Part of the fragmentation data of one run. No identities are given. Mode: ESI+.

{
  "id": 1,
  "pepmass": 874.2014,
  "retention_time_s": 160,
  "msms": [[101.0372,123],[129.0692,117],[147.0487,91],[170.0419,81],[185.0763,105],[188.0800,109],[208.1352,109],[227.0808,146],[244.1101,999],[245.1142,239],[246.1200,111],[247.1146,95],[267.1049,119],[312.8784,93],[323.1629,87],[331.1508,461],[332.1508,230],[441.2037,89],[459.2113,101],[498.2128,85],[500.1937,115],[517.2360,117],[523.9306,129],[605.0842,91],[608.7915,111],[653.9599,99],[662.8046,89],[663.3472,99],[672.3529,101],[682.2239,144],[710.1954,85],[741.3625,105],[755.1144,115],[781.7571,121],[822.1398,125],[872.0300,83]]
}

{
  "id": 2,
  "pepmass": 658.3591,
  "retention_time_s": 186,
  "msms": [[201.1053,79],[210.0934,81],[245.0751,67],[279.1166,999],[280.1223,122],[310.2259,76],[324.1826,72],[326.1579,76],[331.1748,80],[338.6841,81],[341.8563,84],[386.7206,88],[387.2154,100],[389.0403,79],[394.0716,93],[415.2367,63],[421.2479,66],[435.2418,151],[435.7468,71],[436.2367,75],[451.2152,70],[463.2491,72],[481.2702,89],[482.2946,72],[483.3038,68],[483.7719,77],[519.2969,103],[519.7979,108],[541.3326,67],[544.2695,67],[557.2947,72],[568.8090,75],[575.0369,72],[578.3307,86],[600.0927,73],[641.3424,64]]
}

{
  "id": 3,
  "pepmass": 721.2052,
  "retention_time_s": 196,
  "msms": [[127.0642,60],[129.0762,74],[136.0448,133],[148.0395,60],[175.0168,63],[182.9967,65],[203.9883,71],[209.0741,61],[213.0447,91],[221.1154,62],[226.0965,55],[242.1300,72],[279.0895,63],[283.1259,56],[324.1642,56],[335.1363,75],[336.1566,59],[339.1264,53],[347.2396,59],[357.1373,60],[372.0869,999],[372.1736,65],[373.0878,294],[374.0885,71],[378.1032,52],[434.0671,58],[479.4108,55],[494.2599,56],[537.1264,67],[545.9344,73],[557.0404,57],[598.1600,57],[601.2318,67],[617.3063,68],[662.7991,64],[697.4063,67]]
}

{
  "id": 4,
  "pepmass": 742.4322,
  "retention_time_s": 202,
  "msms": [[62.0600,96],[161.0078,112],[183.1277,379],[185.1375,171],[187.0849,231],[195.1250,98],[203.9799,106],[210.7548,112],[211.0856,105],[211.1233,791],[212.1267,234],[213.1390,241],[215.0780,190],[221.1155,102],[282.2043,273],[283.1180,99],[310.1986,999],[311.2003,224],[312.1422,509],[394.0706,422],[395.2936,229],[397.2357,159],[423.2881,277],[424.2917,204],[425.2290,504],[426.2386,167],[492.3146,115],[496.2969,175],[497.3117,136],[524.3019,696],[525.3082,270],[528.3367,403],[529.3510,310],[546.7618,120],[637.3854,153],[742.4292,98]]
}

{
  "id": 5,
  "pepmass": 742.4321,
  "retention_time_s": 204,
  "msms": [[101.0252,115],[133.0550,162],[183.1268,322],[187.0831,210],[211.1233,471],[212.1268,112],[213.1412,149],[215.0831,119],[219.1157,149],[310.1983,999],[310.2423,96],[311.1956,172],[312.1444,380],[313.1413,132],[317.0912,97],[318.1940,96],[321.1298,96],[379.2253,113],[394.0742,199],[395.0861,143],[395.2928,155],[420.7149,96],[423.2855,318],[425.2285,559],[426.2353,138],[496.3069,255],[497.3657,104],[524.2994,493],[525.3059,125],[526.3770,141],[528.3359,622],[529.3369,193],[538.3107,203],[637.3867,285],[638.4031,141],[742.4295,109]]
}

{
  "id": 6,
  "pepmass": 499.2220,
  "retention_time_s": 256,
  "msms": [[121.0626,69],[151.0449,81],[173.0864,67],[184.0581,61],[184.8601,76],[186.9556,75],[214.8838,54],[222.1012,83],[230.9128,91],[237.0863,78],[241.9385,81],[248.8742,79],[249.1032,64],[260.0848,55],[260.9448,115],[261.0936,999],[262.1030,122],[263.0622,52],[263.0926,92],[275.1216,71],[284.0233,102],[287.0333,50],[290.9707,65],[294.0682,51],[320.9190,55],[335.1662,59],[339.2146,64],[360.7307,82],[361.2596,52],[366.2302,74],[372.0052,65],[378.9854,74],[379.9730,51],[389.2244,50],[419.0205,72],[438.2774,69]]
}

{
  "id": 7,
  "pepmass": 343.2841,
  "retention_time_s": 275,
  "msms": [[83.0479,96],[95.0480,65],[100.0402,85],[104.9980,94],[109.0670,82],[123.0863,72],[165.1353,91],[169.0116,84],[178.8623,77],[178.9899,62],[181.0627,65],[183.1317,120],[184.1538,49],[198.1024,46],[207.0295,43],[212.0805,77],[221.1776,75],[226.1938,71],[238.0883,56],[240.2135,999],[241.2142,111],[242.2230,72],[286.0875,82],[304.9954,42]]
}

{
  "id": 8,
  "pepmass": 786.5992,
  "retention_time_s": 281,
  "msms": [[106.0368,70],[129.0737,91],[146.9504,78],[168.0139,107],[173.0209,116],[175.0090,66],[176.0547,97],[184.0497,999],[199.0914,69],[214.9711,94],[217.0428,75],[243.0932,90],[257.0955,69],[261.0731,87],[262.0345,75],[299.2247,110],[302.0755,73],[316.0795,98],[369.1386,85],[372.0931,90],[373.8285,73],[375.0980,67],[390.1778,97],[418.9430,67],[450.9445,76],[460.9879,88],[472.2127,76],[485.1125,79],[488.8545,69],[544.0226,75],[601.5099,78],[605.5513,109],[726.3434,78],[727.4367,87],[784.5943,75],[786.6042,178]]
}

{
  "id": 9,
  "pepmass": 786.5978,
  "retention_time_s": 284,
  "msms": [[104.0720,104],[109.0704,93],[124.0431,106],[124.9661,85],[136.0454,113],[143.0907,83],[170.9428,87],[184.0507,999],[184.1930,83],[185.0493,132],[215.0528,95],[296.8978,83],[299.1630,85],[310.7371,91],[312.1826,83],[352.2739,101],[383.0560,103],[386.0657,78],[389.0949,88],[392.0219,93],[432.6852,78],[435.8212,82],[440.2815,78],[478.9412,82],[529.9865,106],[561.1302,87],[574.9459,80],[577.1120,101],[580.2730,85],[585.8604,104],[603.5223,95],[606.5560,98],[623.4267,78],[653.0402,87],[728.5419,85],[786.5966,140]]
}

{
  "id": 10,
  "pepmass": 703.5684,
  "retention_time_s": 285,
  "msms": [[107.0117,104],[107.0693,100],[121.0720,100],[124.9714,116],[161.0128,86],[168.0128,104],[175.9994,107],[176.0469,99],[184.0502,999],[185.0508,95],[191.0391,116],[199.1560,83],[202.9873,83],[233.1507,86],[237.0220,92],[265.2400,86],[279.2539,90],[283.2566,90],[313.2584,90],[315.9842,81],[339.2788,346],[340.2798,194],[359.2257,93],[385.9954,102],[414.2647,105],[433.1857,88],[435.1325,80],[435.2528,111],[438.1900,92],[472.8135,83],[490.9580,121],[559.4880,81],[560.4948,92],[561.5071,111],[564.4882,105],[703.5704,81]]
}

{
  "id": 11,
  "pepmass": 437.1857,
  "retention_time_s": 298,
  "msms": [[98.0276,52],[119.0569,49],[132.9496,36],[135.0510,33],[143.8218,38],[144.9447,46],[151.0742,61],[165.0238,51],[175.0143,58],[198.9428,39],[222.9909,51],[229.0614,29],[246.8459,29],[266.2382,35],[275.8607,51],[288.8583,34],[303.1117,71],[303.1442,46],[321.1897,19],[332.8771,43],[337.1015,28],[360.1607,33],[367.1781,35],[386.1476,43],[388.8910,28],[401.3382,29],[428.1155,25],[434.3822,25],[437.1848,999]]
}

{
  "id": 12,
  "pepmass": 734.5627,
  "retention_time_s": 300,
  "msms": [[70.0637,109],[116.0741,97],[120.0669,113],[136.0418,115],[140.0412,95],[167.9587,86],[183.9421,93],[184.0510,999],[185.0539,205],[211.1059,88],[222.0034,88],[251.9037,129],[277.9482,108],[301.1537,99],[314.7838,86],[319.1088,126],[319.2224,118],[321.0970,91],[321.1291,95],[323.1380,104],[328.9172,86],[339.2768,90],[357.1864,97],[359.8644,88],[401.2745,86],[409.1580,88],[417.0450,93],[419.2182,95],[437.1804,147],[437.2250,90],[440.1897,102],[589.5037,129],[597.9708,97],[617.1932,95],[699.5030,91],[732.5797,93]]
}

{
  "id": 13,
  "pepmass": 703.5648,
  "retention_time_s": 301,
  "msms": [[106.0573,36],[110.0674,39],[121.0473,34],[124.9700,72],[135.0852,43],[151.1233,36],[161.1971,39],[179.2002,44],[184.0511,999],[185.0557,115],[185.1522,39],[186.0565,49],[246.8460,34],[248.2286,35],[266.2675,35],[267.1311,39],[268.2531,40],[276.1581,39],[284.2714,35],[287.0738,35],[313.2736,35],[337.2544,58],[339.2440,34],[339.2762,246],[340.2809,113],[364.2486,82],[365.2542,66],[387.1974,41],[389.0402,43],[389.2401,35],[409.1639,88],[437.1862,62],[439.1853,62],[561.5176,52],[562.5158,35],[647.0244,36]]
}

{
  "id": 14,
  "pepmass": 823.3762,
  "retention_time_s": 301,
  "msms": [[184.0472,37],[409.1672,220],[410.1689,44],[437.1858,999],[438.1886,291],[439.1943,70]]
}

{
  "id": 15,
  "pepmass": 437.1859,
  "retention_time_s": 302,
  "msms": [[103.0136,44],[111.0102,53],[119.0580,59],[122.9557,62],[134.9747,57],[162.9891,52],[164.9036,49],[167.0784,40],[174.9904,55],[186.8847,46],[196.9789,52],[197.1519,48],[200.1222,44],[204.9805,52],[231.1119,38],[235.1096,51],[242.9814,43],[244.9129,55],[249.9886,57],[260.0749,74],[265.0261,60],[303.1065,173],[304.1125,69],[305.1028,42],[331.8511,54],[335.0202,51],[338.1971,52],[345.8185,42],[350.3211,51],[355.2162,38],[362.2233,44],[365.1503,52],[367.9095,44],[379.7129,47],[423.9953,55],[437.1840,999]]
}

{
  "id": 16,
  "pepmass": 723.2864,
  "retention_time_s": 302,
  "msms": [[75.0489,80],[133.0779,82],[184.0500,249],[219.1891,81],[242.7894,89],[245.2054,115],[279.2454,81],[311.1364,108],[311.2543,85],[312.1190,81],[332.8840,85],[337.0901,999],[337.2253,75],[337.2607,88],[338.0939,233],[339.2716,77],[340.2366,77],[350.9241,103],[358.9955,78],[361.2617,77],[378.1108,91],[380.0423,82],[386.2332,84],[392.3718,78],[409.1638,226],[413.1078,84],[437.1828,474],[438.1866,288],[507.0413,91],[542.4768,87],[585.5327,102],[611.0052,84],[646.0075,81],[681.5381,85],[720.5981,87],[721.4543,80]]
}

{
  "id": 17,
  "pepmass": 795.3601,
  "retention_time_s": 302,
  "msms": [[184.0507,738],[185.0518,121],[191.1571,119],[194.9971,127],[208.0404,147],[254.0378,112],[284.1135,106],[312.8746,97],[332.1228,110],[339.2765,97],[361.2629,97],[374.7206,140],[380.2601,121],[382.2234,117],[383.2144,123],[392.1277,123],[401.1427,99],[409.1676,999],[410.1674,181],[415.9330,99],[425.1340,101],[429.1852,121],[437.1847,423],[438.1871,99],[440.2018,134],[452.2073,99],[504.5868,138],[532.7445,101],[582.1367,138],[605.5313,123],[608.5360,104],[634.2284,140],[647.1296,117],[651.5215,117],[736.5417,110],[793.5582,108]]
}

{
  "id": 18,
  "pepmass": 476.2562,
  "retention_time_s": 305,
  "msms": [[82.9084,152],[91.0163,77],[95.0499,166],[107.0519,469],[108.0530,128],[108.9084,84],[114.0223,96],[117.0187,96],[118.9279,93],[119.0535,999],[120.0539,156],[130.1127,91],[133.0423,156],[134.0408,128],[135.0515,712],[136.0564,112],[146.9553,198],[176.0416,140],[180.9985,91],[190.8275,145],[196.0426,191],[238.0485,112],[258.0016,147],[270.0275,110],[281.1591,119],[321.2217,98],[324.1895,96],[328.1461,107],[335.1879,89],[337.2585,114],[340.2552,91],[357.2164,147],[359.1729,149],[363.2080,89],[367.7916,168],[415.1975,98]]
}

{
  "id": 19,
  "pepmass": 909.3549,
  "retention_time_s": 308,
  "msms": [[101.1192,53],[132.9565,35],[172.0889,43],[211.0915,36],[264.1274,52],[277.1368,35],[283.0104,55],[301.7924,43],[340.1527,49],[365.1240,39],[377.1764,36],[382.0724,46],[432.2306,40],[433.6618,39],[437.1863,999],[438.1879,235],[438.6813,38],[439.1947,100],[454.4216,39],[490.2932,49],[491.1252,39],[492.0511,43],[493.6841,35],[494.5811,35],[495.1426,186],[496.1525,67],[496.8828,38],[497.1422,66],[497.2063,57],[552.0694,43],[622.2560,38],[705.9006,47],[779.2085,43],[825.3126,41],[837.1419,47],[862.7748,48]]
}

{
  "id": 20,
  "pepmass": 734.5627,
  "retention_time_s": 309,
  "msms": [[85.8974,68],[86.0653,92],[104.0781,53],[117.0616,79],[129.0738,71],[142.0343,62],[175.1080,52],[184.0508,999],[185.0563,97],[217.1513,61],[300.2678,61],[300.3023,55],[316.1892,52],[316.3058,188],[317.3137,60],[317.3710,64],[318.1010,77],[319.1670,60],[321.1862,53],[323.1330,58],[323.2095,61],[325.1819,59],[355.1136,52],[357.0174,54],[359.8402,57],[367.1439,56],[381.1713,52],[415.2094,66],[430.1582,60],[437.1865,376],[438.1852,132],[439.1858,61],[514.1212,58],[595.2469,77],[598.8365,69],[734.5735,57]]
}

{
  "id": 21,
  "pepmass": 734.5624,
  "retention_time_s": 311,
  "msms": [[115.0459,75],[117.0552,59],[123.0109,54],[124.9749,48],[134.9794,52],[162.0742,81],[184.0175,51],[184.0501,999],[185.0511,170],[186.0459,50],[197.1046,61],[201.0656,59],[211.1174,72],[233.1658,52],[253.8447,55],[293.2811,47],[297.0587,65],[316.3064,114],[317.3077,106],[318.3118,53],[319.2152,67],[321.1195,85],[323.1093,47],[355.2314,50],[399.7943,63],[415.1917,47],[437.1819,318],[438.1879,72],[438.3397,67],[439.1891,63],[454.1585,57],[473.1852,48],[511.1188,52],[512.0856,60],[513.1028,50],[570.9629,63]]
}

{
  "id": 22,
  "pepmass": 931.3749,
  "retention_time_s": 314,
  "msms": [[133.8774,74],[184.0473,85],[209.9924,73],[211.0193,93],[232.9990,87],[337.2561,81],[339.2842,63],[340.2773,70],[344.1019,81],[400.9879,61],[429.2433,78],[437.1860,247],[437.2304,102],[438.1924,93],[441.2415,64],[442.2484,102],[444.2784,80],[460.1605,66],[504.1319,85],[516.6891,66],[517.1662,999],[517.2159,102],[518.1661,412],[518.2651,71],[519.1629,95],[520.1654,68],[521.1542,63],[593.3665,96],[629.2825,61],[653.5535,68],[702.1081,64],[782.5969,70],[825.4323,61],[845.5948,61],[871.1798,63],[927.0234,67]]
}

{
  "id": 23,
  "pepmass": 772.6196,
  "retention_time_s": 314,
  "msms": [[67.0094,37],[105.0847,40],[124.9693,40],[133.0528,36],[146.9553,36],[183.1206,38],[184.0499,999],[185.0535,155],[216.0833,38],[241.0919,50],[295.1397,36],[303.2654,50],[339.2769,47],[355.2878,36],[356.1993,39],[361.0139,45],[379.2370,42],[379.2912,40],[380.0272,36],[392.0691,39],[420.1811,36],[437.1840,146],[437.2267,41],[438.1839,86],[439.1852,60],[462.9836,57],[464.7219,47],[565.1681,38],[580.9532,42],[587.5313,39],[601.5150,39],[627.5270,53],[731.4991,36],[748.6934,41],[770.4820,38],[770.6083,46]]
}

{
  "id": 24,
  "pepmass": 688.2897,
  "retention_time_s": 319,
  "msms": [[119.0602,88],[120.0495,55],[137.0525,63],[150.1201,63],[178.1636,68],[184.0476,56],[190.9978,67],[195.0889,69],[202.9816,53],[212.1123,57],[219.1598,61],[226.0982,102],[227.1607,54],[231.0607,64],[250.2372,70],[259.0757,56],[265.1428,68],[272.2792,773],[273.2798,211],[274.0749,108],[274.2857,95],[275.1017,57],[275.1380,50],[276.0753,68],[277.1599,60],[335.0241,55],[414.2363,59],[415.2039,60],[436.9341,76],[437.0421,61],[437.1861,999],[438.1898,315],[438.2815,57],[439.1892,101],[471.1593,73],[513.1119,53]]
}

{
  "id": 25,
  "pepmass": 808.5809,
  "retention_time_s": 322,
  "msms": [[86.0653,133],[122.0580,178],[123.0839,135],[146.9548,298],[173.1074,120],[184.0493,999],[185.0551,124],[220.2416,118],[227.1849,135],[228.1869,168],[275.1053,118],[361.2550,150],[391.1605,148],[393.1588,120],[393.2182,176],[393.2591,139],[394.1861,137],[437.1877,294],[438.1895,211],[439.1996,150],[478.2153,124],[495.1497,146],[504.1591,120],[524.2589,124],[528.3406,122],[543.3094,133],[577.4898,124],[604.6112,118],[605.5543,137],[625.5035,141],[626.5204,161],[627.5167,181],[749.5072,168],[750.5104,144],[806.5717,192],[808.5729,292]]
}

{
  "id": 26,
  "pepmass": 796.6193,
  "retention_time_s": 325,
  "msms": [[68.9841,38],[86.0634,39],[91.0143,40],[97.0652,51],[124.9727,85],[136.0001,44],[138.0273,43],[161.0784,47],[163.9817,46],[177.0745,55],[178.8889,43],[182.7843,39],[184.0488,999],[184.0807,58],[185.0524,78],[185.1088,44],[241.1227,37],[244.8415,44],[323.1451,64],[332.2982,38],[354.1681,38],[381.1390,46],[381.2278,42],[384.2085,39],[385.2574,46],[399.1348,44],[437.1865,320],[438.1840,67],[439.1822,42],[457.2650,55],[473.1982,39],[478.0409,40],[526.3359,38],[576.3432,47],[578.5406,42],[796.6124,60]]
}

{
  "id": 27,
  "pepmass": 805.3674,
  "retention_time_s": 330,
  "msms": [[86.0597,51],[89.0951,45],[119.1145,57],[137.0829,45],[142.0983,52],[146.9536,129],[147.0398,46],[162.0186,48],[184.0525,90],[187.0780,45],[219.1541,111],[237.9351,51],[241.2031,52],[300.9400,52],[337.2696,64],[361.2566,84],[369.0164,54],[377.3773,46],[385.2616,59],[388.2250,54],[391.1537,101],[393.2012,49],[411.9173,56],[413.4398,49],[430.7027,47],[437.1869,999],[438.1874,599],[439.1922,97],[456.9806,47],[504.3437,60],[603.5159,48],[623.5087,71],[625.5082,83],[747.5092,56],[749.5064,104],[750.5258,78]]
}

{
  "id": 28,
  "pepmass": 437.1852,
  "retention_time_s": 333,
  "msms": [[95.0499,128],[115.0436,100],[131.0352,115],[151.0666,135],[151.0863,109],[187.9055,113],[189.9496,117],[209.1001,87],[225.1276,90],[228.9561,111],[229.1156,102],[255.1292,111],[269.0678,124],[277.0572,98],[292.2198,113],[292.9612,147],[299.0975,137],[300.0266,79],[303.1093,258],[304.1003,83],[310.0225,102],[327.1306,83],[337.0941,94],[337.1233,115],[337.1890,109],[346.1663,98],[357.2614,122],[367.1208,92],[376.2039,90],[383.1476,141],[419.1668,83],[420.1646,124],[421.1635,77],[421.2003,94],[435.1697,85],[437.1856,999]]
}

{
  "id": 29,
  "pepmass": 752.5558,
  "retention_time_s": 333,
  "msms": [[76.9685,134],[91.0219,117],[104.0720,123],[119.0494,220],[129.0669,121],[135.0871,138],[146.9546,142],[148.8244,121],[159.0634,123],[171.0910,144],[184.0499,999],[189.1585,121],[203.1597,314],[247.2240,144],[269.2104,201],[282.1636,127],[307.2927,136],[309.2878,148],[314.9777,123],[328.9027,140],[337.0916,471],[337.2583,236],[338.0900,121],[338.2668,132],[360.2474,151],[361.2647,713],[362.2707,371],[389.2931,303],[392.2824,187],[393.2884,204],[437.1854,831],[438.1888,259],[439.1808,168],[611.5236,278],[707.4833,176],[752.5654,197]]
}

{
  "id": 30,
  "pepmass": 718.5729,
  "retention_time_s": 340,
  "msms": [[104.0255,38],[104.0762,43],[137.1082,39],[163.1291,45],[184.0507,999],[185.0497,90],[202.0086,38],[231.1487,34],[282.2699,39],[312.2497,37],[313.2587,34],[319.1091,37],[335.2393,32],[336.1536,48],[337.0912,157],[337.2771,33],[338.2929,35],[340.2740,37],[346.8477,37],[365.2497,32],[396.8708,32],[407.1787,110],[409.1745,45],[423.1084,37],[423.1615,38],[429.2891,41],[437.1798,35],[446.9478,39],[574.3365,33],[575.4991,107],[576.5112,52],[577.5217,42],[577.6046,35],[578.5129,46],[666.4750,32],[718.5701,44]]
}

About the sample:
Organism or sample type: Homo sapiens
MS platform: maXis
Preparation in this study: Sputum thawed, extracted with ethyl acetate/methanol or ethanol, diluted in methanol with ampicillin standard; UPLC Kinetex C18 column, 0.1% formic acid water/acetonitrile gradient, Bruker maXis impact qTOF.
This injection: material: mouth rinse; method: C18 reversed-phase, positive ESI, maXis qTOF
Project: Cross Sectional CF Sputum Samples
Repository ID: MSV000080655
